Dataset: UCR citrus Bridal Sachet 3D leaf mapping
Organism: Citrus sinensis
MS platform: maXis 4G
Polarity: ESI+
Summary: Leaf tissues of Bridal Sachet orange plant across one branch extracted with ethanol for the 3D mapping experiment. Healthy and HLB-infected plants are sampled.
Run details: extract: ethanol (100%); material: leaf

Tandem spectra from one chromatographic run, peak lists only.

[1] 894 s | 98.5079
86.9995 ... 999
96.0047 ... 765
97.0047 ... 51
90.9425 ... 50
95.0059 ... 48

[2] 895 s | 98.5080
87.0000 ... 999
96.0049 ... 753
77.9933 ... 103
88.0014 ... 50
97.0050 ... 46
95.0092 ... 44

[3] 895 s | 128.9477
128.9487 ... 999
124.9955 ... 193
88.9551 ... 187
99.9463 ... 174
105.0236 ... 174
86.9507 ... 135
105.9482 ... 116
111.9631 ... 116
117.9418 ... 116

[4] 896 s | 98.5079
86.9994 ... 999
96.0047 ... 774
90.9424 ... 93
97.0048 ... 83
77.9940 ... 65
86.0028 ... 53

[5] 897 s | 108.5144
86.9996 ... 999
99.9436 ... 402
90.9441 ... 352
96.0067 ... 286
95.9922 ... 226
97.9484 ... 135
97.0079 ... 113
76.9940 ... 107
86.0057 ... 88
95.0069 ... 88
88.9273 ... 63
100.9432 ... 57
96.1140 ... 47
106.9639 ... 41

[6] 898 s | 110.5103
86.9994 ... 999
96.0047 ... 411
90.9438 ... 256
99.9445 ... 256
88.0011 ... 172
97.0042 ... 164
105.0127 ... 141
100.9400 ... 104
99.0035 ... 74
106.0199 ... 74
106.0058 ... 68
86.0021 ... 65
108.9606 ... 65
77.9954 ... 51
